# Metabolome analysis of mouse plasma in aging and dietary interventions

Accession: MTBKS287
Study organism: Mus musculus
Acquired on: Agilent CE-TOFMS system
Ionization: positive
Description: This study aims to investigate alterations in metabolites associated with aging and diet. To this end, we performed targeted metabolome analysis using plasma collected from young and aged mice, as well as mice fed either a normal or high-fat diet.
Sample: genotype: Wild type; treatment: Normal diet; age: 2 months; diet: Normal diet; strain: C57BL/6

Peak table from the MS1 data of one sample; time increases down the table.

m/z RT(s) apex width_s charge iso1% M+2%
66.926 1953 3.2e3 8 - - -
68.020 1953 3.7e3 5 - - -
68.072 1954 2.6e3 20 - - -
197.229 1954 2.3e3 100 - - -
116.996 1955 5.5e3 23 - - -
162.995 1955 3.6e3 3 - - -
66.249 1955 7.4e3 7 - - -
129.033 1957 1.0e4 7 - - -
66.672 1958 4.3e3 5 - - -
182.038 1958 2.8e3 9 - - -
66.230 1959 8.0e3 11 - - -
64.017 1959 2.6e3 17 - - -
385.291 1959 2.4e3 25 - - -
65.968 1960 9.2e3 3 - - -
429.319 1960 2.4e3 179 - - -
66.766 1961 3.7e3 6 - - -
66.625 1962 4.4e3 8 - - -
66.992 1962 3.2e3 6 - - -
67.162 1963 3.3e3 6 - - -
385.298 1965 2.3e3 8 - - -
129.029 1965 1.0e4 19 - - -
68.020 1965 4.1e3 5 - - -
87.080 1965 2.6e3 19 - - -
164.984 1966 2.9e3 18 - - -
165.014 1966 2.7e3 18 - - -
163.992 1966 2.6e3 5 - - -
311.260 1967 4.5e3 7 - - -
66.441 1968 5.4e3 5 - - -
55.037 1969 1.0e4 10 - - -
162.995 1970 3.8e3 6 - - -
64.021 1970 2.9e3 9 - - -
162.990 1973 3.7e3 3 - - -
267.228 1973 2.3e3 8 - - -
68.020 1974 4.1e3 26 - - -
67.266 1974 2.6e3 5 - - -
165.008 1974 2.5e3 10 - - -
385.290 1976 2.6e3 15 - - -
182.038 1977 2.9e3 21 - - -
64.895 1977 2.2e3 5 - - -
107.072 1977 3.7e3 21 - - -
162.996 1977 3.5e3 5 - - -
67.417 1979 2.4e3 7 - - -
67.455 1979 2.3e3 9 - - -
66.474 1980 5.5e3 6 - - -
66.822 1981 3.6e3 10 - - -
64.018 1981 2.8e3 58 - - -
251.073 1981 2.8e3 103 - - -
66.672 1982 4.2e3 8 - - -
137.032 1983 2.7e3 165 - - -
162.990 1983 4.4e3 14 - - -
87.077 1983 2.3e3 7 - - -
66.230 1985 7.8e3 5 - - -
67.030 1985 3.0e3 8 - - -
129.033 1985 1.1e4 14 - - -
65.851 1986 1.1e4 6 - - -
267.228 1986 2.6e3 15 - - -
223.102 1986 2.3e3 56 - - -
66.747 1987 4.0e3 13 - - -
84.962 1987 2.5e3 25 - - -
67.493 1987 2.2e3 5 - - -
165.008 1987 2.8e3 11 - - -
67.475 1987 2.3e3 5 - - -
65.794 1988 1.3e4 9 - - -
425.212 1988 6.5e3 7 - - -
93.050 1989 3.7e3 53 - - -
297.245 1990 2.7e3 21 - - -
65.996 1991 8.8e3 7 - - -
67.002 1991 3.0e3 5 - - -
101.009 1991 2.8e3 39 - - -
64.821 1991 2.3e3 6 - - -
129.029 1992 1.1e4 5 - - -
83.149 1992 2.6e3 16 - - -
65.921 1993 9.6e3 5 - - -
66.606 1993 4.6e3 5 - - -
65.799 1995 1.2e4 4 - - -
55.037 1995 1.0e4 5 - - -
87.082 1995 2.7e3 27 - - -
129.033 1995 1.0e4 10 - - -
68.017 1995 4.1e3 6 - - -
101.013 1995 2.3e3 3 - - -
162.995 1996 3.8e3 9 - - -
84.962 1996 3.1e3 21 - - -
297.238 1996 2.7e3 9 - - -
66.474 1998 5.1e3 4 - - -
67.257 1998 2.8e3 6 - - -
67.295 1998 2.5e3 7 - - -
67.332 2000 2.6e3 8 - - -
64.956 2001 2.3e3 5 - - -
66.719 2001 4.3e3 6 - - -
66.446 2002 5.3e3 5 - - -
107.073 2003 3.5e3 29 - - -
66.366 2003 6.4e3 7 - - -
165.015 2003 2.6e3 14 - - -
66.601 2005 4.6e3 7 - - -
68.076 2005 2.8e3 7 - - -
67.021 2005 3.2e3 7 - - -
66.253 2006 7.8e3 5 - - -
101.009 2006 2.7e3 8 - - -
66.709 2007 4.1e3 5 - - -
267.228 2007 2.6e3 4 - - -
116.996 2007 5.3e3 25 - - -
162.990 2007 4.8e3 15 - - -
107.069 2007 3.4e3 5 - - -
67.214 2007 2.9e3 3 - - -
68.024 2008 3.9e3 7 - - -
64.789 2008 2.3e3 7 - - -
66.766 2009 3.9e3 5 - - -
297.239 2009 2.8e3 18 - - -
66.206 2009 8.5e3 7 - - -
425.213 2009 6.1e3 7 - - -
385.298 2009 2.3e3 15 - - -
182.033 2010 3.3e3 29 - - -
129.029 2011 1.1e4 23 - - -
87.082 2011 2.7e3 23 - - -
83.149 2012 2.4e3 18 - - -
66.601 2014 4.7e3 9 - - -
97.211 2015 2.3e3 7 - - -
66.775 2015 3.8e3 7 - - -
487.367 2015 2.9e3 5 1 31 -
68.019 2017 4.1e3 9 - - -
165.014 2017 2.8e3 13 - - -
164.985 2017 2.7e3 13 - - -
68.075 2017 2.7e3 6 - - -
182.038 2017 2.7e3 9 - - -
101.009 2017 2.6e3 9 - - -
135.028 2017 3.9e3 63 - - -
182.033 2017 3.1e3 14 - - -
84.962 2017 2.5e3 25 - - -
163.992 2017 2.3e3 5 - - -
385.291 2018 2.9e3 65 - - -
64.886 2021 2.3e3 8 - - -
425.220 2022 6.6e3 27 - - -
355.281 2023 6.6e3 498 - - -
203.078 2023 3.3e3 83 - - -
66.305 2024 7.1e3 9 - - -
93.054 2024 3.8e3 7 - - -
66.230 2025 8.1e3 16 - - -
67.266 2025 2.7e3 5 - - -
129.029 2027 1.1e4 8 - - -
68.018 2027 3.9e3 9 - - -
297.239 2027 2.9e3 8 1 30 -
66.672 2029 4.0e3 5 - - -
65.884 2030 9.8e3 5 - - -
107.069 2030 3.4e3 13 - - -
201.117 2031 2.2e3 18 - - -
135.024 2031 3.6e3 7 - - -
66.024 2032 8.3e3 5 - - -
116.991 2032 4.9e3 9 - - -
179.036 2033 3.1e3 3 - - -
195.026 2033 2.6e3 13 - - -
64.985 2033 2.6e3 5 - - -
182.038 2033 2.5e3 7 - - -
66.211 2034 1.2e4 5 - - -
195.033 2034 2.3e3 10 - - -
195.134 2036 5.5e3 20 - - -
66.419 2037 5.7e3 3 - - -
107.073 2037 3.2e3 5 - - -
101.033 2037 2.3e3 5 - - -
66.230 2037 7.9e3 8 - - -
66.254 2038 7.2e3 3 - - -
61.178 2038 4.7e3 7 - - -
66.625 2038 4.4e3 6 - - -
64.961 2038 2.4e3 11 - - -
67.011 2039 3.0e3 4 - - -
66.343 2040 6.2e3 7 - - -
177.018 2041 2.6e3 19 - - -
165.015 2041 2.3e3 10 - - -
66.465 2042 5.3e3 4 - - -
67.418 2042 2.3e3 5 - - -
162.996 2043 3.4e3 13 - - -
297.239 2043 2.9e3 14 - - -
68.076 2045 2.6e3 4 - - -
116.986 2046 3.7e3 6 - - -
165.008 2046 2.4e3 5 - - -
487.358 2047 3.0e3 118 - - -
97.171 2048 6.8e3 125 - - -
66.657 2048 4.4e3 7 - - -
66.634 2048 4.4e3 6 - - -
116.996 2048 4.3e3 14 - - -
97.216 2048 4.2e3 9 - - -
135.024 2049 3.3e3 5 - - -
107.069 2049 3.7e3 14 - - -
66.766 2050 3.7e3 5 - - -
67.026 2050 3.3e3 15 - - -
55.037 2051 9.9e3 35 - - -
64.021 2052 2.7e3 14 - - -
66.168 2053 1.3e4 6 - - -
66.230 2053 8.5e3 17 - - -
107.072 2053 3.4e3 12 - - -
97.202 2053 2.3e3 5 - - -
101.014 2054 2.7e3 11 - - -
65.836 2055 1.1e4 7 - - -
66.446 2055 5.4e3 7 - - -
67.285 2055 2.6e3 6 - - -
116.986 2056 4.4e3 7 - - -
68.022 2056 4.0e3 21 - - -
182.033 2056 3.0e3 29 - - -
203.078 2056 2.9e3 13 - - -
97.212 2057 3.5e3 5 - - -
153.035 2057 7.1e3 84 - - -
66.441 2058 5.6e3 8 - - -
66.822 2058 3.6e3 5 - - -
487.358 2058 2.8e3 6 - - -
203.073 2058 2.6e3 3 - - -
67.290 2058 2.6e3 5 - - -
87.081 2058 2.6e3 29 - - -
129.029 2059 1.1e4 27 - - -
251.073 2059 2.9e3 64 - - -
183.211 2059 2.4e3 97 - - -
297.239 2059 2.7e3 7 - - -
197.229 2059 2.3e3 79 - - -
129.033 2061 1.1e4 11 - - -
66.587 2061 4.6e3 8 - - -
116.986 2061 3.9e3 3 - - -
67.171 2061 3.4e3 5 - - -
51.106 2061 2.3e3 107 - - -
162.995 2063 3.7e3 6 - - -
165.008 2063 2.9e3 12 - - -
66.700 2063 4.1e3 9 - - -
84.962 2063 2.9e3 63 - - -
137.032 2063 2.7e3 53 - - -
66.625 2065 4.6e3 5 - - -
65.846 2067 1.1e4 3 - - -
93.050 2067 3.8e3 5 - - -
67.200 2067 3.1e3 4 - - -
161.059 2067 4.1e3 62 - - -
100.076 2068 2.8e3 484 - - -
83.149 2069 2.5e3 9 - - -
64.942 2069 2.3e3 5 - - -
55.037 2069 9.9e3 5 - - -
183.211 2070 2.4e3 10 - - -
66.997 2071 3.0e3 7 - - -
385.290 2071 2.7e3 18 - - -
101.013 2071 2.7e3 8 - - -
116.996 2072 5.8e3 13 - - -
162.990 2072 4.2e3 23 - - -
66.912 2072 3.3e3 11 - - -
297.245 2072 2.6e3 19 - - -
87.080 2072 2.4e3 5 - - -
97.216 2072 2.3e3 4 - - -
67.219 2073 3.0e3 7 - - -
487.358 2073 3.2e3 52 - - -
64.923 2073 2.3e3 8 - - -
93.050 2074 3.5e3 7 - - -
67.531 2074 2.3e3 5 - - -
66.573 2076 4.6e3 5 - - -
182.038 2076 2.8e3 13 - - -
101.009 2077 2.7e3 13 - - -
93.053 2078 3.2e3 5 - - -
182.032 2078 2.9e3 8 - - -
67.266 2078 2.6e3 6 - - -
135.028 2079 3.9e3 57 - - -
203.078 2080 3.1e3 27 - - -
107.072 2081 3.4e3 19 - - -
87.042 2081 3.3e3 89 - - -
66.418 2081 5.6e3 9 - - -
66.540 2082 4.9e3 5 - - -
129.033 2083 1.0e4 18 - - -
55.037 2083 1.0e4 6 - - -
68.076 2083 2.6e3 7 - - -
68.072 2083 2.3e3 5 - - -
183.211 2083 2.3e3 8 - - -
66.719 2084 3.9e3 4 - - -
107.069 2084 3.5e3 9 - - -
66.936 2085 3.1e3 7 - - -
87.081 2085 2.6e3 11 - - -
66.780 2086 3.8e3 5 - - -
66.024 2087 8.6e3 5 - - -
162.995 2087 3.7e3 28 - - -
165.008 2087 2.8e3 5 - - -
66.804 2088 3.6e3 6 - - -
67.507 2089 2.3e3 7 - - -
129.029 2089 1.1e4 23 - - -
66.691 2090 4.1e3 4 - - -
135.024 2091 3.3e3 5 - - -
182.033 2091 3.0e3 4 - - -
101.012 2091 2.7e3 4 - - -
65.963 2093 9.4e3 8 - - -
129.033 2093 9.8e3 5 - - -
203.073 2094 2.9e3 11 - - -
55.037 2095 1.0e4 13 - - -
68.018 2095 4.0e3 15 - - -
64.017 2095 3.0e3 58 - - -
165.008 2095 2.7e3 7 - - -
67.242 2096 2.7e3 3 - - -
101.009 2096 2.5e3 16 - - -
162.990 2097 3.5e3 3 - - -
182.032 2099 2.9e3 5 - - -
97.172 2099 3.6e3 17 - - -
129.033 2101 9.9e3 12 - - -
67.162 2101 4.0e3 5 - - -
135.028 2103 3.6e3 18 - - -
162.995 2103 3.3e3 5 - - -
203.073 2103 3.0e3 14 - - -
182.033 2103 2.9e3 8 - - -
101.013 2103 2.4e3 13 - - -
67.365 2104 2.5e3 5 - - -
65.996 2105 8.7e3 6 - - -
152.052 2105 3.7e3 6 - - -
64.980 2105 2.6e3 5 - - -
137.032 2105 2.4e3 9 - - -
67.356 2105 2.3e3 5 - - -
69.000 2106 4.9e3 19 - - -
267.228 2106 2.4e3 10 - - -
67.408 2106 2.3e3 6 - - -
93.087 2107 5.1e3 3 - - -
162.991 2107 3.1e3 5 - - -
66.277 2108 7.6e3 5 - - -
68.997 2108 5.3e3 5 - - -
179.037 2109 3.3e3 3 - - -
183.211 2109 2.3e3 42 - - -
55.037 2109 1.1e4 13 - - -
66.860 2110 3.5e3 3 - - -
68.071 2110 2.5e3 7 - - -
195.038 2111 1.0e4 6 - - -
161.037 2111 9.4e3 4 - - -
177.011 2111 9.4e3 9 - - -
66.230 2111 7.6e3 5 - - -
169.045 2112 4.6e3 9 - - -
163.025 2112 4.4e3 5 - - -
68.022 2113 3.8e3 7 - - -
67.181 2113 3.3e3 11 - - -
97.170 2114 3.6e3 11 - - -
112.027 2115 9.4e3 11 - - -
179.079 2115 5.3e3 7 - - -
171.089 2115 5.0e3 10 - - -
255.088 2115 2.8e3 6 - - -
385.290 2115 2.8e3 29 - - -
183.215 2115 2.4e3 6 - - -
644.011 2116 9.2e3 19 1 19 -
66.907 2116 3.1e3 4 - - -
201.112 2116 2.4e3 11 - - -
66.493 2117 4.8e3 6 - - -
66.884 2117 3.2e3 3 - - -
197.224 2117 2.3e3 40 - - -
140.071 2117 2.2e3 10 - - -
151.094 2117 5.2e3 55 - - -
204.577 2118 5.3e3 5 - - -
443.334 2118 4.5e3 89 - - -
457.352 2119 3.3e3 289 - - -
212.064 2119 4.9e3 17 - - -
297.245 2119 4.1e3 45 - - -
67.209 2119 2.8e3 7 - - -
413.323 2120 4.1e3 429 - - -
166.042 2120 2.6e3 14 - - -
66.813 2121 3.4e3 5 - - -
213.064 2121 4.7e3 14 - - -
104.041 2121 4.4e3 29 - - -
150.564 2122 1.2e4 23 1 13 -
204.582 2122 6.2e3 25 - - -
67.016 2122 2.8e3 6 - - -
195.063 2123 5.4e3 8 - - -
167.036 2123 3.3e3 8 - - -
211.567 2123 2.8e3 17 - - -
205.074 2123 2.4e3 7 - - -
165.540 2123 2.2e3 22 - - -
66.578 2123 4.2e3 7 - - -
425.219 2124 1.3e4 60 - - -
66.168 2124 1.1e4 5 - - -
66.277 2124 6.1e3 5 - - -
385.297 2124 2.6e3 13 - - -
97.037 2124 2.3e3 4 - - -
166.548 2125 2.4e3 17 - - -
487.366 2126 3.0e3 5 - - -
240.097 2127 1.2e4 33 2 34 -
194.576 2127 4.5e3 32 - - -
163.127 2128 3.1e3 5 - - -
231.076 2128 2.3e3 10 - - -
239.081 2129 3.5e3 15 - - -
248.086 2129 9.3e3 31 - - -
195.069 2129 5.6e3 3 - - -
205.071 2129 3.1e3 22 - - -
246.573 2129 2.7e3 24 - - -
187.101 2130 7.2e3 14 - - -
107.072 2130 4.5e3 40 - - -
371.112 2130 4.1e3 21 - - -
67.280 2130 2.4e3 5 - - -
149.077 2130 2.4e3 23 - - -
66.563 2131 4.0e3 5 - - -
352.583 2131 4.0e3 7 - - -
160.051 2131 2.7e3 21 - - -
194.072 2132 1.2e4 24 - - -
149.118 2132 1.0e4 21 - - -
238.083 2132 8.1e3 30 2 35 -
246.073 2132 7.7e3 29 - - -
103.039 2132 6.0e3 23 - - -
126.075 2132 5.3e3 26 - - -
185.385 2132 2.9e3 12 - - -
165.077 2132 2.4e3 11 - - -
345.090 2132 2.4e3 13 - - -
163.132 2133 4.7e3 7 - - -
193.090 2133 4.4e3 25 - - -
275.098 2133 3.7e3 18 - - -
66.898 2133 2.9e3 4 - - -
158.160 2133 2.8e3 7 - - -
94.264 2133 2.6e3 7 - - -
135.069 2133 2.5e3 15 - - -
134.084 2133 2.4e3 23 - - -
213.079 2133 2.7e3 5 - - -
181.037 2133 2.7e3 6 - - -
